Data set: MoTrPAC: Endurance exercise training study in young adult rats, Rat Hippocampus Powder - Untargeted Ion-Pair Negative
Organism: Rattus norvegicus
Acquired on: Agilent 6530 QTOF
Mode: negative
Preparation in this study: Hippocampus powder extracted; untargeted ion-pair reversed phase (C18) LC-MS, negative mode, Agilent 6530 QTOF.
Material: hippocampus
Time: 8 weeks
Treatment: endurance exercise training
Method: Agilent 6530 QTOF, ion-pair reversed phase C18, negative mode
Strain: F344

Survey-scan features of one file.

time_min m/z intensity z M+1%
14.38 350.116 2.3e3 - -
14.38 468.271 2.3e3 1 44
14.38 1172.026 1.9e3 - -
14.38 1104.021 1.8e3 1 88
14.38 1101.012 1.8e3 1 104
14.38 1152.029 1.8e3 - -
14.38 1074.021 1.7e3 - -
14.38 1124.021 1.7e3 1 85
14.38 1081.017 1.6e3 1 106
14.38 986.015 1.3e3 - -
14.38 690.017 1.2e3 - -
14.38 926.005 1.1e3 - -
14.40 496.299 2.6e3 - -
14.40 1198.025 2.1e3 - -
14.40 1089.003 1.9e3 - -
14.40 1130.021 1.8e3 1 89
14.40 1154.022 1.8e3 - -
14.40 1064.019 1.8e3 - -
14.40 1094.026 1.8e3 - -
14.40 1158.030 1.8e3 - -
14.40 1119.013 1.7e3 - -
14.40 1076.017 1.6e3 - -
14.40 750.385 1.6e3 - -
14.40 1047.003 1.5e3 - -
14.40 1026.007 1.5e3 - -
14.40 1164.036 1.5e3 - -
14.40 1028.018 1.5e3 - -
14.40 1008.013 1.4e3 - -
14.40 1059.004 1.3e3 - -
14.40 1053.012 1.2e3 - -
14.40 143.987 1.2e3 - -
14.40 493.327 1.1e3 - -
14.40 1009.002 1.1e3 - -
14.40 934.012 1.0e3 - -
14.40 896.973 1.0e3 - -
14.40 1012.988 1.0e3 - -
14.42 957.177 1.8e3 - -
14.42 1100.025 1.8e3 - -
14.42 1180.029 1.8e3 - -
14.42 1042.012 1.8e3 - -
14.42 1174.018 1.7e3 1 96
14.42 1063.002 1.7e3 - -
14.42 1030.012 1.7e3 - -
14.42 1192.032 1.7e3 - -
14.42 440.148 1.6e3 - -
14.42 970.004 1.6e3 - -
14.42 1020.007 1.5e3 1 74
14.42 954.018 1.5e3 - -
14.42 1165.013 1.5e3 - -
14.42 974.005 1.5e3 - -
14.42 964.002 1.4e3 - -
14.42 1185.020 1.4e3 - -
14.42 485.267 1.3e3 - -
14.42 1003.003 1.3e3 - -
14.42 992.011 1.3e3 - -
14.42 918.992 1.1e3 - -
14.43 806.995 4.7e3 1 26
14.43 891.973 3.7e3 - -
14.43 327.187 2.8e3 - -
14.43 1160.020 2.0e3 - -
14.43 412.305 1.9e3 - -
14.43 1068.014 1.8e3 - -
14.43 1142.021 1.8e3 - -
14.43 1108.013 1.8e3 - -
14.43 1134.030 1.8e3 - -
14.43 1162.023 1.7e3 - -
14.43 1006.007 1.6e3 - -
14.43 976.003 1.6e3 - -
14.43 595.298 1.6e3 - -
14.43 570.315 1.5e3 - -
14.43 1098.011 1.5e3 1 76
14.43 1103.017 1.3e3 - -
14.43 1049.003 1.2e3 - -
14.43 940.018 1.2e3 - -
14.43 558.277 1.1e3 - -
14.43 513.975 1.1e3 - -
14.43 1019.002 1.0e3 - -
14.43 918.000 1.0e3 - -
14.45 572.296 4.6e3 1 43
14.45 389.298 4.0e3 - -
14.45 379.145 3.3e3 - -
14.45 475.302 2.8e3 1 26
14.45 544.267 2.7e3 - -
14.45 702.253 2.5e3 - -
14.45 787.227 2.3e3 - -
14.45 1168.017 2.2e3 - -
14.45 617.277 2.1e3 - -
14.45 1138.024 2.1e3 - -
14.45 872.201 1.9e3 1 43
14.45 1182.037 1.8e3 - -
14.45 1054.018 1.8e3 - -
14.45 1110.040 1.8e3 - -
14.45 1060.017 1.7e3 - -
14.45 1042.149 1.7e3 1 51
14.45 586.314 1.5e3 - -
14.45 542.301 1.5e3 - -
14.45 112.983 1.5e3 - -
14.45 1046.030 1.4e3 - -
14.45 497.294 1.4e3 - -
14.45 471.990 1.4e3 - -
14.45 1017.000 1.1e3 - -
14.45 934.004 1.0e3 - -
14.47 503.367 3.5e3 - -
14.47 976.954 3.2e3 - -
14.47 1146.896 2.8e3 - -
14.47 1061.921 2.5e3 - -
14.47 1186.028 2.2e3 - -
14.47 486.862 2.1e3 - -
14.47 1062.009 2.0e3 - -
14.47 1036.009 1.9e3 - -
14.47 1148.027 1.8e3 - -
14.47 1058.002 1.8e3 - -
14.47 1072.017 1.8e3 1 89
14.47 1046.009 1.8e3 - -
14.47 1194.015 1.7e3 - -
14.47 1146.028 1.7e3 - -
14.47 1126.023 1.7e3 - -
14.47 998.016 1.6e3 - -
14.47 491.303 1.6e3 - -
14.47 1070.016 1.6e3 - -
14.47 1128.014 1.5e3 1 96
14.47 955.995 1.5e3 - -
14.47 1092.005 1.5e3 - -
14.47 1022.008 1.4e3 - -
14.47 1181.004 1.4e3 - -
14.47 1111.001 1.3e3 - -
14.47 619.272 1.3e3 - -
14.48 741.787 3.3e3 - -
14.48 130.941 3.1e3 - -
14.48 1184.022 1.9e3 - -
14.48 1140.012 1.8e3 - -
14.48 1024.006 1.6e3 - -
14.48 871.994 1.5e3 - -
14.48 1094.999 1.2e3 - -
14.48 958.010 1.1e3 - -
14.48 551.306 1.1e3 - -
14.50 1188.036 1.8e3 - -
14.50 1174.037 1.7e3 - -
14.50 1170.042 1.7e3 - -
14.50 498.289 1.6e3 - -
14.50 1013.018 1.1e3 - -
14.52 809.577 3.4e3 - -
14.52 401.887 2.5e3 - -
14.52 1090.012 1.9e3 - -
14.52 1066.020 1.9e3 - -
14.52 1028.004 1.6e3 - -
14.52 1032.014 1.5e3 - -
14.52 946.013 1.3e3 - -
14.52 389.990 1.1e3 - -
14.53 656.814 4.1e3 - -
14.53 1086.040 1.7e3 - -
14.53 1088.029 1.3e3 - -
14.53 1167.035 1.3e3 - -
14.53 1096.028 1.3e3 - -
14.53 1169.039 1.1e3 - -
14.53 63.992 1.0e3 - -
14.55 953.036 2.0e3 - -
14.55 1130.044 1.7e3 - -
14.55 1194.034 1.7e3 - -
14.55 1004.018 1.5e3 - -
14.55 1104.037 1.5e3 - -
14.55 990.026 1.4e3 - -
14.55 886.031 1.4e3 - -
14.55 1092.038 1.4e3 - -
14.55 958.024 1.3e3 - -
14.55 1117.028 1.2e3 - -
14.55 387.021 1.2e3 - -
14.55 587.325 1.1e3 - -
14.57 1160.045 1.8e3 - -
14.57 1070.037 1.7e3 - -
14.57 1016.031 1.6e3 - -
14.57 1010.026 1.5e3 - -
14.57 1068.035 1.5e3 - -
14.57 1008.034 1.3e3 - -
14.57 985.006 1.3e3 - -
14.57 1093.027 1.3e3 - -
14.57 1109.011 1.0e3 - -
14.58 1160.946 2.9e3 - -
14.58 992.008 1.9e3 - -
14.58 1184.044 1.8e3 - -
14.58 1148.041 1.8e3 - -
14.58 982.020 1.7e3 - -
14.58 394.174 1.7e3 - -
14.58 1072.037 1.6e3 - -
14.58 469.029 1.6e3 - -
14.58 1178.042 1.6e3 - -
14.58 1078.031 1.5e3 1 76
14.58 468.283 1.5e3 - -
14.58 231.943 1.3e3 - -
14.58 1082.041 1.3e3 - -
14.58 1189.037 1.3e3 1 119
14.58 988.026 1.2e3 - -
14.58 1081.017 1.2e3 - -
14.58 952.024 1.1e3 - -
14.58 964.018 1.0e3 - -
14.60 496.300 4.7e3 - -
14.60 990.991 4.6e3 - -
14.60 900.258 3.6e3 - -
14.60 1075.977 3.2e3 - -
14.60 573.313 2.4e3 - -
14.60 1155.189 2.2e3 - -
14.60 1070.211 2.1e3 - -
14.60 985.236 2.0e3 - -
14.60 1122.034 1.8e3 - -
14.60 1168.040 1.6e3 - -
14.60 1098.044 1.6e3 1 74
14.60 1062.026 1.5e3 - -
14.60 1154.044 1.5e3 - -
14.60 1032.036 1.4e3 - -
14.60 1132.038 1.3e3 - -
14.60 1194.056 1.2e3 - -
14.60 1060.039 1.2e3 - -
14.60 1071.024 1.0e3 - -
14.60 483.123 1.0e3 - -
14.62 130.944 2.8e3 - -
14.62 512.309 1.5e3 - -
14.62 1008.022 1.2e3 1 68
14.62 1048.022 1.2e3 - -
14.63 227.198 3.5e3 - -
14.63 646.319 3.3e3 - -
14.63 471.997 1.9e3 - -
14.63 493.331 1.9e3 - -
14.63 132.922 1.8e3 - -
14.63 1138.026 1.6e3 - -
14.63 491.314 1.5e3 - -
14.63 1162.009 1.3e3 - -
14.63 578.368 1.3e3 - -
14.63 1028.016 1.3e3 - -
14.63 1054.017 1.3e3 - -
14.63 563.118 1.2e3 - -
14.63 1152.015 1.1e3 1 78
14.63 558.288 1.1e3 - -
14.65 983.996 4.7e3 - -
14.65 815.280 4.1e3 1 37
14.65 227.202 3.9e3 - -
14.65 730.303 3.9e3 1 48
14.65 745.470 3.8e3 - -
14.65 518.270 3.1e3 - -
14.65 327.194 2.4e3 - -
14.65 478.148 2.3e3 - -
14.65 767.448 2.3e3 - -
14.65 824.556 2.2e3 - -
14.65 505.342 2.1e3 - -
14.65 875.218 2.0e3 - -
14.65 560.153 1.9e3 - -
14.65 907.009 1.3e3 - -
14.65 423.226 1.2e3 - -
14.65 648.105 1.1e3 - -
14.65 1177.033 1.0e3 - -
14.65 323.170 1.0e3 - -
14.65 1041.026 1.0e3 - -
14.67 1038.424 3.3e3 1 55
14.67 1123.402 3.1e3 - -
14.67 475.175 2.6e3 - -
14.67 734.413 2.6e3 - -
14.67 489.364 2.5e3 - -
14.67 902.426 2.5e3 1 67
14.67 955.455 2.1e3 - -
14.67 880.444 1.7e3 - -
14.67 374.163 1.5e3 - -
14.67 557.176 1.2e3 - -
14.67 1100.035 1.1e3 - -
14.68 475.167 2.8e3 - -
14.68 302.164 2.4e3 - -
14.68 924.403 1.8e3 - -
14.68 731.614 1.8e3 - -
14.68 881.450 1.8e3 - -
14.68 1046.027 1.4e3 - -
14.68 1009.381 1.3e3 - -
14.68 558.428 1.3e3 - -
14.68 1061.023 1.2e3 - -
14.68 1094.016 1.0e3 - -
14.70 1074.023 1.2e3 - -
14.70 1160.033 1.1e3 - -
14.70 1070.021 1.1e3 - -
14.72 931.466 4.1e3 1 55
14.72 494.296 3.6e3 - -
14.72 728.267 2.5e3 - -
14.72 810.599 2.2e3 1 52
14.72 397.227 1.9e3 - -
14.72 632.284 1.6e3 1 49
14.72 475.337 1.4e3 - -
14.72 725.290 1.3e3 - -
14.72 387.026 1.2e3 - -
14.72 813.243 1.1e3 - -
14.72 868.566 1.1e3 - -
14.72 472.337 1.1e3 - -
14.72 882.617 1.0e3 - -
14.73 868.273 2.3e3 1 31
14.73 667.624 1.5e3 - -
14.73 526.316 1.5e3 - -
14.73 551.323 1.3e3 - -
14.73 1162.036 1.2e3 - -
14.73 485.278 1.2e3 - -
14.73 787.614 1.1e3 - -
14.75 786.269 4.9e3 1 30
14.75 1044.176 4.7e3 1 38
14.75 783.294 4.1e3 1 55
14.75 1129.151 3.6e3 1 54
14.75 730.621 3.6e3 1 53
14.75 494.332 2.6e3 - -
14.75 552.329 2.3e3 - -
14.75 493.339 2.2e3 - -
14.75 871.246 2.2e3 - -
14.75 914.071 1.7e3 - -
14.75 1100.112 1.7e3 - -
14.75 865.299 1.3e3 - -
14.75 475.329 1.2e3 - -
14.77 507.273 4.2e3 1 29
14.77 845.183 3.4e3 1 37
14.77 930.161 2.7e3 - -
14.77 1137.542 2.3e3 - -
14.77 672.253 2.1e3 - -
14.77 1015.138 1.9e3 - -
14.77 1079.603 1.4e3 - -
14.77 573.325 1.3e3 - -
14.77 1181.508 1.2e3 - -
14.77 728.645 1.0e3 - -
14.78 640.251 4.9e3 - -
14.78 533.287 3.1e3 - -
14.78 557.280 2.3e3 - -
14.78 554.302 2.2e3 - -
14.78 1159.522 1.8e3 1 54
14.78 558.296 1.5e3 - -
14.78 542.306 1.5e3 - -
14.78 1185.082 1.4e3 - -
14.78 727.642 1.3e3 - -
14.78 968.467 1.3e3 - -
14.78 1052.442 1.2e3 - -
14.78 996.744 1.1e3 - -
14.78 402.296 1.1e3 - -
14.80 894.455 2.5e3 - -
14.83 389.280 4.5e3 1 23
14.83 557.385 4.5e3 - -
14.83 557.343 3.8e3 - -
14.83 591.348 3.7e3 - -
14.83 553.294 1.9e3 - -
14.83 489.331 1.9e3 - -
14.83 489.154 1.7e3 - -
14.83 475.292 1.5e3 - -
14.83 576.331 1.5e3 - -
14.83 822.550 1.4e3 - -
14.83 668.578 1.3e3 - -
14.83 386.997 1.3e3 - -
14.83 1125.933 1.1e3 - -
14.83 824.546 1.1e3 - -
14.85 658.369 4.6e3 1 41
14.85 507.235 3.7e3 1 36
14.85 494.260 3.6e3 - -
14.85 826.408 3.0e3 1 58
14.85 297.131 2.7e3 - -
14.85 130.935 2.6e3 - -
14.85 673.307 2.2e3 - -
14.85 721.357 2.2e3 - -
14.85 674.311 2.2e3 - -
14.85 741.753 1.8e3 - -
14.85 843.249 1.8e3 1 62
14.85 1089.908 1.6e3 - -
14.85 561.317 1.5e3 - -
14.85 1081.637 1.2e3 - -
14.85 854.435 1.1e3 - -
14.85 486.840 1.1e3 - -
14.88 1004.929 2.4e3 1 45
14.88 1038.394 1.8e3 - -
14.88 571.811 1.6e3 - -
14.88 848.386 1.4e3 - -
14.88 491.287 1.4e3 - -
14.88 632.234 1.4e3 - -
14.88 928.220 1.3e3 - -
14.88 574.125 1.1e3 - -
14.88 1166.611 1.1e3 - -
14.88 592.216 1.0e3 - -
14.88 571.152 1.0e3 - -
14.90 750.017 4.2e3 - -
14.90 834.987 3.3e3 1 42
14.90 953.422 3.2e3 1 33
14.90 651.327 2.8e3 1 56
14.90 919.957 2.7e3 1 31
14.90 730.566 2.6e3 - -
14.90 758.279 2.2e3 - -
14.90 994.278 2.1e3 - -
14.90 667.575 2.0e3 - -
14.90 1174.875 1.6e3 - -
14.90 911.696 1.4e3 - -
14.90 823.552 1.4e3 - -
14.90 495.261 1.3e3 - -
14.90 112.978 1.3e3 - -
14.90 592.345 1.0e3 - -
14.90 728.540 1.0e3 - -
14.92 864.124 4.4e3 1 46
14.92 872.387 3.7e3 1 56
14.92 957.358 2.9e3 1 71
14.92 1042.328 2.7e3 1 39
14.92 1119.037 2.4e3 - -
14.92 621.259 2.0e3 - -
14.92 556.266 2.0e3 - -
14.92 435.179 1.5e3 - -
14.92 977.420 1.4e3 1 70
14.92 467.276 1.1e3 - -
14.93 892.451 3.3e3 1 60
